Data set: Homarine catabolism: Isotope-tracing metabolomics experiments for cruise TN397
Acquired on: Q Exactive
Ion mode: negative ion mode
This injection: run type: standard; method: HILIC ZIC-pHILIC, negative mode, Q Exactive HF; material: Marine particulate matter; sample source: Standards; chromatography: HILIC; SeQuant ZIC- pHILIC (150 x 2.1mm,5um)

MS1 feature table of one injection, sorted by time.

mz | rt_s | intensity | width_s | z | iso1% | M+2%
122.0349 | 1060 | 5.2e5 | 24 | - | - | -
66.0085 | 1060 | 5.0e5 | 21 | - | - | -
107.0240 | 1060 | 3.9e5 | 51 | - | - | -
65.9974 | 1060 | 2.7e5 | 49 | - | - | -
140.0457 | 1060 | 1.5e5 | 32 | - | - | -
155.0355 | 1060 | 5.5e4 | 26 | - | - | -
263.9120 | 1060 | 4.8e4 | 7 | - | - | -
172.0510 | 1060 | 4.6e4 | 17 | - | - | -
73.0158 | 1061 | 2.0e5 | 40 | - | - | -
93.0277 | 1061 | 5.4e4 | 25 | - | - | -
159.0304 | 1061 | 4.7e4 | 9 | - | - | -
112.9362 | 1062 | 3.4e5 | 13 | - | - | -
61.0360 | 1062 | 1.0e5 | 28 | - | - | -
201.0779 | 1062 | 1.0e5 | 26 | - | - | -
188.0574 | 1062 | 8.0e4 | 18 | - | - | -
207.9530 | 1062 | 5.3e4 | 20 | - | - | -
137.0711 | 1062 | 4.2e4 | 6 | - | - | -
68.0243 | 1063 | 6.3e4 | 14 | - | - | -
98.9657 | 1063 | 5.9e4 | 78 | - | - | -
115.0503 | 1063 | 5.4e4 | 53 | - | - | -
85.0032 | 1063 | 5.0e4 | 20 | - | - | -
199.0620 | 1063 | 4.6e4 | 64 | - | - | -
114.0550 | 1063 | 4.4e4 | 42 | - | - | -
149.0348 | 1063 | 4.3e4 | 25 | - | - | -
158.0716 | 1064 | 5.3e4 | 34 | - | - | -
188.0937 | 1064 | 5.2e4 | 30 | - | - | -
61.0167 | 1064 | 1.0e5 | 22 | - | - | -
96.0192 | 1065 | 4.8e4 | 35 | - | - | -
112.0142 | 1065 | 4.4e4 | 24 | - | - | -
256.9468 | 1067 | 4.3e4 | 9 | - | - | -
119.0353 | 1068 | 5.4e4 | 26 | - | - | -
90.0087 | 1070 | 4.9e5 | 46 | - | - | -
121.0510 | 1070 | 4.7e5 | 37 | - | - | -
157.0512 | 1070 | 4.3e5 | 45 | - | - | -
159.0669 | 1070 | 3.7e5 | 47 | - | - | -
121.0397 | 1070 | 3.0e5 | 45 | - | - | -
147.0668 | 1070 | 2.5e5 | 50 | - | - | -
149.0461 | 1070 | 2.3e5 | 47 | - | - | -
116.0244 | 1070 | 2.1e5 | 6 | - | - | -
187.0621 | 1070 | 2.0e5 | 23 | - | - | -
137.0347 | 1070 | 1.9e5 | 44 | - | - | -
108.0557 | 1070 | 1.5e5 | 41 | - | - | -
133.0398 | 1070 | 1.4e5 | 40 | - | - | -
202.0731 | 1070 | 1.4e5 | 11 | - | - | -
174.0667 | 1070 | 1.1e5 | 18 | - | - | -
108.0386 | 1070 | 1.0e5 | 34 | - | - | -
119.0605 | 1070 | 9.9e4 | 26 | - | - | -
117.0199 | 1070 | 8.9e4 | 11 | - | - | -
161.0825 | 1070 | 8.7e4 | 7 | - | - | -
210.0784 | 1070 | 8.7e4 | 60 | - | - | -
115.0291 | 1070 | 8.1e4 | 75 | - | - | -
225.0892 | 1070 | 7.7e4 | 10 | - | - | -
196.0625 | 1070 | 7.0e4 | 30 | - | - | -
203.0935 | 1070 | 7.0e4 | 24 | - | - | -
204.0887 | 1070 | 6.6e4 | 58 | - | - | -
94.0400 | 1070 | 6.5e4 | 50 | - | - | -
143.0354 | 1070 | 6.2e4 | 23 | - | - | -
108.0444 | 1070 | 5.5e4 | 29 | - | - | -
93.0194 | 1070 | 4.3e4 | 18 | - | - | -
124.0506 | 1071 | 3.8e5 | 96 | - | - | -
108.0193 | 1071 | 3.2e5 | 37 | - | - | -
61.0015 | 1071 | 3.2e5 | 9 | - | - | -
138.0664 | 1071 | 2.0e5 | 29 | - | - | -
183.0671 | 1071 | 7.2e4 | 77 | - | - | -
116.0343 | 1071 | 6.7e4 | 24 | - | - | -
149.0542 | 1071 | 6.4e4 | 17 | - | - | -
85.0396 | 1071 | 5.8e4 | 29 | - | - | -
158.0352 | 1071 | 5.6e4 | 40 | - | - | -
117.0448 | 1071 | 5.6e4 | 89 | - | - | -
169.0513 | 1071 | 5.4e4 | 68 | - | - | -
148.0621 | 1071 | 4.9e4 | 54 | - | - | -
180.0773 | 1071 | 4.6e4 | 43 | - | - | -
211.0734 | 1071 | 4.6e4 | 7 | - | - | -
97.0033 | 1071 | 4.6e4 | 40 | - | - | -
61.0057 | 1072 | 6.1e4 | 10 | - | - | -
61.0271 | 1073 | 1.0e5 | 16 | - | - | -
113.0598 | 1073 | 4.1e4 | 6 | - | - | -
98.9657 | 1074 | 5.4e4 | 50 | - | - | -
103.0390 | 1074 | 4.5e4 | 15 | - | - | -
121.0591 | 1076 | 4.5e4 | 11 | - | - | -
213.0888 | 1078 | 5.5e4 | 17 | - | - | -
191.0933 | 1079 | 7.9e4 | 28 | - | - | -
228.0888 | 1079 | 6.9e4 | 73 | - | - | -
230.1048 | 1079 | 4.9e4 | 27 | - | - | -
178.0729 | 1079 | 4.6e4 | 7 | - | - | -
158.0464 | 1080 | 8.0e4 | 20 | - | - | -
112.0030 | 1080 | 4.2e4 | 6 | - | - | -
61.0051 | 1081 | 6.8e4 | 12 | - | - | -
176.0823 | 1081 | 5.0e4 | 29 | - | - | -
96.0444 | 1081 | 4.5e4 | 53 | - | - | -
229.0842 | 1081 | 4.4e4 | 15 | - | - | -
99.0443 | 1082 | 5.0e4 | 23 | - | - | -
120.0193 | 1083 | 1.2e5 | 8 | - | - | -
135.0384 | 1083 | 5.1e4 | 10 | - | - | -
141.0660 | 1083 | 4.4e4 | 23 | - | - | -
213.0738 | 1084 | 9.5e4 | 14 | - | - | -
176.0572 | 1084 | 4.7e4 | 18 | - | - | -
118.0037 | 1084 | 4.5e4 | 6 | - | - | -
115.0139 | 1085 | 5.7e4 | 50 | - | - | -
177.0412 | 1087 | 5.2e4 | 7 | - | - | -
108.0444 | 1087 | 5.2e4 | 20 | - | - | -
93.0447 | 1087 | 5.1e4 | 13 | - | - | -
127.0391 | 1087 | 4.8e4 | 10 | - | - | -
118.9259 | 1088 | 4.9e4 | 14 | - | - | -
137.0712 | 1088 | 4.9e4 | 13 | - | - | -
157.0114 | 1088 | 4.6e4 | 24 | - | - | -
129.0912 | 1089 | 1.4e5 | 128 | - | - | -
112.0142 | 1089 | 4.8e4 | 9 | - | - | -
162.0303 | 1089 | 4.2e4 | 15 | - | - | -
103.0390 | 1090 | 5.2e4 | 27 | - | - | -
93.0194 | 1090 | 4.9e4 | 27 | - | - | -
91.0210 | 1091 | 3.1e5 | 162 | - | - | -
61.0270 | 1091 | 1.2e5 | 7 | - | - | -
211.0736 | 1091 | 6.0e4 | 30 | - | - | -
61.0013 | 1092 | 2.6e5 | 11 | - | - | -
99.9247 | 1093 | 6.0e4 | 70 | - | - | -
116.0788 | 1093 | 4.8e4 | 28 | - | - | -
214.0804 | 1095 | 1.0e5 | 66 | - | - | -
61.0041 | 1095 | 6.0e4 | 23 | - | - | -
113.0233 | 1096 | 4.6e4 | 46 | - | - | -
91.0389 | 1096 | 4.5e4 | 25 | - | - | -
61.0052 | 1097 | 6.4e4 | 8 | - | - | -
68.0243 | 1097 | 5.9e4 | 18 | - | - | -
76.9902 | 1098 | 4.6e5 | 412 | - | - | -
94.9632 | 1098 | 7.0e4 | 114 | - | - | -
82.9598 | 1098 | 6.2e4 | 30 | - | - | -
122.0349 | 1100 | 5.4e5 | 6 | - | - | -
76.9868 | 1100 | 2.2e5 | 11 | - | - | -
173.0462 | 1100 | 1.4e5 | 10 | - | - | -
84.0443 | 1100 | 4.5e4 | 14 | - | - | -
165.0408 | 1101 | 4.8e4 | 28 | - | - | -
111.0553 | 1102 | 3.7e5 | 178 | - | - | -
76.0028 | 1102 | 1.9e5 | 12 | - | - | -
61.0169 | 1102 | 1.3e5 | 11 | - | - | -
107.0369 | 1102 | 8.5e4 | 28 | - | - | -
125.0711 | 1102 | 5.5e4 | 37 | - | - | -
96.0444 | 1102 | 5.3e4 | 16 | - | - | -
135.0191 | 1102 | 5.3e4 | 9 | - | - | -
122.0714 | 1102 | 5.2e4 | 18 | - | - | -
176.0460 | 1102 | 5.0e4 | 22 | - | - | -
153.0661 | 1102 | 4.8e4 | 12 | - | - | -
168.0408 | 1102 | 4.7e4 | 9 | - | - | -
85.0396 | 1102 | 4.6e4 | 19 | - | - | -
177.0413 | 1102 | 4.3e4 | 5 | - | - | -
161.0462 | 1104 | 1.7e5 | 22 | - | - | -
94.0035 | 1104 | 1.2e5 | 8 | - | - | -
158.0465 | 1104 | 9.1e4 | 20 | - | - | -
205.0728 | 1104 | 7.5e4 | 14 | - | - | -
222.9297 | 1104 | 5.6e4 | 93 | - | - | -
132.0194 | 1104 | 5.5e4 | 12 | - | - | -
176.0572 | 1104 | 5.4e4 | 19 | - | - | -
114.0550 | 1104 | 5.0e4 | 19 | - | - | -
137.0541 | 1104 | 4.9e4 | 25 | - | - | -
141.0661 | 1104 | 4.9e4 | 19 | - | - | -
119.0353 | 1104 | 4.8e4 | 15 | - | - | -
151.0392 | 1104 | 4.8e4 | 7 | - | - | -
61.0106 | 1104 | 4.5e4 | 11 | - | - | -
188.0937 | 1104 | 4.4e4 | 7 | - | - | -
118.0037 | 1104 | 4.1e4 | 11 | - | - | -
156.9424 | 1105 | 5.5e4 | 63 | - | - | -
164.9388 | 1105 | 5.0e4 | 12 | - | - | -
172.0510 | 1105 | 4.5e4 | 7 | - | - | -
109.9409 | 1106 | 4.8e4 | 12 | - | - | -
115.0503 | 1107 | 5.0e4 | 45 | - | - | -
155.0453 | 1109 | 4.2e4 | 13 | - | - | -
191.0933 | 1110 | 5.8e4 | 18 | - | - | -
114.0186 | 1111 | 1.2e5 | 39 | - | - | -
133.9842 | 1114 | 1.7e5 | 31 | - | - | -
125.0711 | 1114 | 4.4e4 | 5 | - | - | -
225.0892 | 1115 | 5.1e4 | 37 | - | - | -
228.0698 | 1115 | 4.6e4 | 14 | - | - | -
96.9687 | 1116 | 1.3e5 | 30 | - | - | -
61.9982 | 1116 | 1.3e5 | 46 | - | - | -
137.0459 | 1116 | 8.5e4 | 11 | - | - | -
93.0447 | 1116 | 6.6e4 | 44 | - | - | -
200.0575 | 1116 | 4.7e4 | 18 | - | - | -
162.0301 | 1116 | 4.2e4 | 6 | - | - | -
76.9869 | 1117 | 3.1e5 | 6 | - | - | -
164.0458 | 1117 | 1.3e5 | 21 | - | - | -
159.0303 | 1117 | 7.5e4 | 9 | - | - | -
171.1384 | 1117 | 7.0e4 | 166 | - | - | -
143.0354 | 1117 | 6.1e4 | 29 | - | - | -
135.0191 | 1117 | 5.8e4 | 26 | - | - | -
196.0626 | 1117 | 5.8e4 | 20 | - | - | -
116.0343 | 1117 | 5.7e4 | 29 | - | - | -
155.0356 | 1117 | 5.4e4 | 7 | - | - | -
263.9117 | 1117 | 5.4e4 | 18 | - | - | -
122.0238 | 1117 | 4.5e4 | 7 | - | - | -
176.0460 | 1117 | 4.4e4 | 26 | - | - | -
141.0296 | 1117 | 4.2e4 | 4 | - | - | -
61.0270 | 1118 | 1.1e5 | 10 | - | - | -
156.0560 | 1118 | 7.9e4 | 76 | - | - | -
94.0400 | 1118 | 6.3e4 | 46 | - | - | -
107.0369 | 1122 | 5.8e4 | 16 | - | - | -
126.0299 | 1122 | 5.5e4 | 33 | - | - | -
61.0100 | 1122 | 5.3e4 | 11 | - | - | -
207.9529 | 1122 | 4.7e4 | 30 | - | - | -
113.0234 | 1122 | 4.1e4 | 25 | - | - | -
210.0784 | 1124 | 4.8e4 | 30 | - | - | -
61.0271 | 1126 | 9.3e4 | 18 | - | - | -
147.0304 | 1127 | 5.2e4 | 26 | - | - | -
167.0569 | 1128 | 4.1e4 | 6 | - | - | -
217.0727 | 1129 | 4.2e4 | 11 | - | - | -
210.0593 | 1130 | 1.1e5 | 20 | - | - | -
200.0938 | 1130 | 5.7e4 | 47 | - | - | -
85.0032 | 1131 | 4.4e4 | 14 | - | - | -
214.0806 | 1132 | 9.9e4 | 23 | - | - | -
112.0142 | 1132 | 5.1e4 | 18 | - | - | -
78.9579 | 1133 | 1.2e5 | 12 | - | - | -
68.0243 | 1133 | 7.0e4 | 19 | - | - | -
93.0194 | 1134 | 6.4e4 | 19 | - | - | -
96.0193 | 1134 | 4.5e4 | 21 | - | - | -
61.1154 | 1136 | 2.4e5 | 53 | - | - | -
138.9313 | 1136 | 1.9e5 | 12 | - | - | -
260.8613 | 1136 | 6.1e4 | 11 | - | - | -
122.0349 | 1136 | 4.1e5 | 6 | - | - | -
158.9246 | 1136 | 3.8e5 | 13 | - | - | -
157.0114 | 1136 | 5.1e4 | 35 | - | - | -
146.0545 | 1136 | 5.0e4 | 6 | - | - | -
167.9269 | 1136 | 4.3e4 | 12 | - | - | -
199.1700 | 1136 | 4.3e4 | 19 | - | - | -
115.0754 | 1137 | 4.7e5 | 425 | - | - | -
141.0007 | 1137 | 9.3e4 | 19 | - | - | -
61.0360 | 1137 | 8.9e4 | 14 | - | - | -
114.9330 | 1137 | 6.4e4 | 72 | - | - | -
108.0444 | 1137 | 4.5e4 | 32 | - | - | -
114.0550 | 1137 | 4.3e4 | 39 | - | - | -
205.0728 | 1138 | 4.3e4 | 6 | - | - | -
91.0210 | 1139 | 3.1e5 | 248 | - | - | -
61.0269 | 1139 | 1.0e5 | 10 | - | - | -
61.0014 | 1140 | 2.7e5 | 6 | - | - | -
228.0697 | 1141 | 4.4e4 | 34 | - | - | -
85.0396 | 1142 | 5.4e4 | 50 | - | - | -
61.0054 | 1142 | 5.2e4 | 16 | - | - | -
214.0807 | 1145 | 1.3e5 | 21 | - | - | -
116.0788 | 1145 | 4.9e4 | 12 | - | - | -
256.9468 | 1147 | 4.2e4 | 8 | - | - | -
122.0349 | 1148 | 4.1e5 | 11 | - | - | -
109.9410 | 1148 | 5.2e4 | 32 | - | - | -
99.0441 | 1148 | 4.3e4 | 18 | - | - | -
133.9842 | 1149 | 1.6e5 | 20 | - | - | -
263.9118 | 1152 | 4.6e4 | 15 | - | - | -
116.0788 | 1152 | 4.5e4 | 8 | - | - | -
122.0349 | 1153 | 4.8e5 | 4 | - | - | -
174.9405 | 1153 | 4.2e4 | 7 | - | - | -
185.0824 | 1153 | 4.2e4 | 4 | - | - | -
61.0266 | 1154 | 8.6e4 | 7 | - | - | -
156.9424 | 1155 | 5.2e4 | 50 | - | - | -
102.0550 | 1156 | 7.0e4 | 23 | - | - | -
151.0392 | 1157 | 4.7e4 | 39 | - | - | -
61.0019 | 1158 | 2.4e5 | 5 | - | - | -
127.0391 | 1160 | 4.4e4 | 12 | - | - | -
176.0824 | 1161 | 6.3e4 | 13 | - | - | -
165.0407 | 1161 | 4.5e4 | 35 | - | - | -
169.0513 | 1161 | 4.2e4 | 11 | - | - | -
148.0621 | 1161 | 4.1e4 | 14 | - | - | -
115.0754 | 1162 | 4.0e5 | 6 | - | - | -
174.0779 | 1162 | 5.3e4 | 24 | - | - | -
204.0887 | 1162 | 4.6e4 | 27 | - | - | -
158.0715 | 1162 | 4.2e4 | 17 | - | - | -
147.0304 | 1164 | 6.6e4 | 23 | - | - | -
115.0292 | 1164 | 5.6e4 | 15 | - | - | -
207.9529 | 1166 | 4.9e4 | 35 | - | - | -
103.0390 | 1166 | 4.5e4 | 34 | - | - | -
187.0621 | 1167 | 1.4e5 | 19 | - | - | -
108.0557 | 1167 | 1.2e5 | 23 | - | - | -
149.0347 | 1167 | 7.8e4 | 4 | - | - | -
154.0614 | 1167 | 7.4e4 | 11 | - | - | -
141.0660 | 1167 | 6.4e4 | 13 | - | - | -
185.0827 | 1167 | 6.2e4 | 19 | - | - | -
200.0575 | 1167 | 6.2e4 | 18 | - | - | -
183.0671 | 1167 | 5.9e4 | 28 | - | - | -
117.0448 | 1167 | 5.5e4 | 41 | - | - | -
116.0343 | 1167 | 5.0e4 | 39 | - | - | -
162.0301 | 1167 | 5.0e4 | 17 | - | - | -
167.0568 | 1167 | 4.6e4 | 10 | - | - | -
155.0453 | 1167 | 4.2e4 | 6 | - | - | -
141.0297 | 1167 | 4.2e4 | 7 | - | - | -
97.0032 | 1168 | 5.9e4 | 37 | - | - | -
119.0353 | 1168 | 4.5e4 | 19 | - | - | -
127.0140 | 1169 | 6.6e4 | 22 | - | - | -
196.0625 | 1169 | 5.9e4 | 34 | - | - | -
176.0459 | 1169 | 5.5e4 | 30 | - | - | -
156.0559 | 1169 | 5.2e4 | 22 | - | - | -
143.0355 | 1169 | 4.4e4 | 19 | - | - | -
230.1048 | 1169 | 4.3e4 | 8 | - | - | -
102.0185 | 1169 | 4.1e4 | 8 | - | - | -
114.9330 | 1171 | 4.3e4 | 7 | - | - | -
61.0271 | 1172 | 9.9e4 | 43 | - | - | -
157.0114 | 1172 | 5.2e4 | 27 | - | - | -
93.0447 | 1172 | 5.1e4 | 79 | - | - | -
113.0234 | 1172 | 4.7e4 | 5 | - | - | -
193.0728 | 1173 | 6.8e4 | 17 | - | - | -
147.0556 | 1173 | 6.8e4 | 6 | - | - | -
149.0541 | 1173 | 6.1e4 | 23 | - | - | -
137.0541 | 1173 | 5.2e4 | 78 | - | - | -
225.0892 | 1173 | 4.6e4 | 27 | - | - | -
85.0032 | 1173 | 4.4e4 | 26 | - | - | -
168.0408 | 1173 | 4.2e4 | 15 | - | - | -
200.0938 | 1173 | 5.2e4 | 28 | - | - | -
203.0935 | 1173 | 4.6e4 | 32 | - | - | -
80.0242 | 1173 | 4.6e4 | 23 | - | - | -
109.9410 | 1175 | 7.1e4 | 56 | - | - | -
93.0196 | 1175 | 4.6e4 | 12 | - | - | -
68.0243 | 1176 | 4.9e4 | 6 | - | - | -
141.0296 | 1176 | 4.5e4 | 6 | - | - | -
174.9404 | 1176 | 4.3e4 | 14 | - | - | -
228.0698 | 1176 | 4.2e4 | 14 | - | - | -
213.0736 | 1177 | 1.1e5 | 10 | - | - | -
112.0142 | 1180 | 5.7e4 | 29 | - | - | -
85.0396 | 1180 | 4.1e4 | 8 | - | - | -
164.9388 | 1181 | 4.9e4 | 38 | - | - | -
159.0303 | 1182 | 4.7e4 | 29 | - | - | -
113.0234 | 1182 | 4.4e4 | 17 | - | - | -
214.0806 | 1183 | 1.0e5 | 79 | - | - | -
222.9297 | 1183 | 5.7e4 | 39 | - | - | -
96.9763 | 1183 | 4.5e4 | 18 | - | - | -
61.0272 | 1184 | 9.3e4 | 8 | - | - | -
82.9598 | 1184 | 6.3e4 | 26 | - | - | -
96.0192 | 1184 | 5.2e4 | 5 | - | - | -
88.0393 | 1184 | 4.1e4 | 16 | - | - | -
76.9869 | 1185 | 4.0e5 | 5 | - | - | -
76.0028 | 1185 | 1.8e5 | 6 | - | - | -
93.0276 | 1185 | 5.3e4 | 15 | - | - | -
158.0353 | 1185 | 5.0e4 | 9 | - | - | -
210.0785 | 1185 | 4.6e4 | 9 | - | - | -
96.0445 | 1185 | 4.6e4 | 6 | - | - | -
148.0621 | 1185 | 4.4e4 | 12 | - | - | -
214.0813 | 1186 | 9.4e4 | 6 | - | - | -
213.0736 | 1186 | 8.8e4 | 16 | - | - | -
61.0007 | 1187 | 5.2e5 | 31 | - | - | -
116.0788 | 1189 | 4.3e4 | 15 | - | - | -
207.9532 | 1190 | 5.7e4 | 11 | - | - | -
157.0115 | 1191 | 5.7e4 | 18 | - | - | -
61.0017 | 1193 | 3.7e5 | 4 | - | - | -
272.9244 | 1193 | 4.9e4 | 21 | - | - | -
174.9406 | 1194 | 5.4e4 | 7 | - | - | -
76.9869 | 1196 | 4.5e5 | 4 | - | - | -
121.0398 | 1196 | 2.8e5 | 6 | - | - | -
138.0664 | 1196 | 2.1e5 | 7 | - | - | -
94.0036 | 1196 | 1.4e5 | 7 | - | - | -
80.0243 | 1196 | 6.1e4 | 19 | - | - | -
94.0400 | 1196 | 5.9e4 | 17 | - | - | -
99.0077 | 1196 | 5.7e4 | 88 | - | - | -
97.0033 | 1196 | 5.7e4 | 24 | - | - | -
103.0390 | 1197 | 4.6e4 | 23 | - | - | -
151.0392 | 1197 | 4.2e4 | 23 | - | - | -
61.1154 | 1198 | 2.3e5 | 30 | - | - | -
116.9275 | 1199 | 5.3e5 | 144 | - | - | -
180.0773 | 1201 | 4.8e4 | 39 | - | - | -
136.0143 | 1201 | 4.3e4 | 8 | - | - | -
149.0542 | 1203 | 6.1e4 | 30 | - | - | -
167.0569 | 1203 | 4.9e4 | 8 | - | - | -
147.0557 | 1203 | 4.6e4 | 9 | - | - | -
118.0037 | 1203 | 4.6e4 | 32 | - | - | -
217.0726 | 1203 | 4.6e4 | 6 | - | - | -
155.0455 | 1203 | 4.4e4 | 18 | - | - | -
230.1049 | 1203 | 4.2e4 | 16 | - | - | -
137.0347 | 1204 | 2.0e5 | 25 | - | - | -
61.9982 | 1204 | 1.1e5 | 63 | - | - | -
204.0886 | 1204 | 7.1e4 | 19 | - | - | -
115.0503 | 1204 | 6.6e4 | 65 | - | - | -
143.0354 | 1204 | 6.5e4 | 28 | - | - | -
158.0352 | 1204 | 5.9e4 | 28 | - | - | -
116.0343 | 1204 | 5.7e4 | 9 | - | - | -
83.0321 | 1204 | 5.2e4 | 6 | - | - | -
164.0654 | 1204 | 5.0e4 | 10 | - | - | -
158.0716 | 1204 | 4.3e4 | 17 | - | - | -
155.0355 | 1204 | 4.3e4 | 16 | - | - | -
168.0409 | 1206 | 4.8e4 | 31 | - | - | -
124.0395 | 1206 | 4.6e4 | 6 | - | - | -
119.0353 | 1206 | 4.5e4 | 7 | - | - | -
121.0397 | 1208 | 2.9e5 | 42 | - | - | -
203.0935 | 1208 | 5.6e4 | 58 | - | - | -
123.0303 | 1208 | 5.3e4 | 44 | - | - | -
213.0878 | 1208 | 4.4e4 | 8 | - | - | -
99.0553 | 1208 | 4.1e4 | 17 | - | - | -
149.0348 | 1209 | 5.1e4 | 29 | - | - | -
76.9869 | 1209 | 5.5e5 | 6 | - | - | -
169.0514 | 1209 | 5.5e4 | 26 | - | - | -
141.0661 | 1209 | 4.7e4 | 14 | - | - | -
84.0444 | 1213 | 5.0e4 | 15 | - | - | -
176.0572 | 1213 | 4.8e4 | 28 | - | - | -
61.0271 | 1214 | 1.0e5 | 25 | - | - | -
61.0360 | 1214 | 8.9e4 | 90 | - | - | -
102.0549 | 1214 | 7.6e4 | 6 | - | - | -
91.0389 | 1215 | 5.7e4 | 128 | - | - | -
61.0169 | 1216 | 1.0e5 | 7 | - | - | -
96.0445 | 1217 | 4.4e4 | 30 | - | - | -
122.0714 | 1217 | 4.2e4 | 10 | - | - | -
126.0187 | 1217 | 4.1e4 | 21 | - | - | -
61.0049 | 1218 | 5.5e4 | 5 | - | - | -
122.0238 | 1219 | 5.5e4 | 12 | - | - | -
82.9598 | 1219 | 4.5e4 | 31 | - | - | -
107.0369 | 1220 | 6.4e4 | 9 | - | - | -
96.0193 | 1220 | 5.7e4 | 53 | - | - | -
185.0827 | 1220 | 5.4e4 | 30 | - | - | -
117.0200 | 1220 | 5.1e4 | 11 | - | - | -
147.0556 | 1220 | 4.1e4 | 22 | - | - | -
88.0393 | 1220 | 4.1e4 | 7 | - | - | -
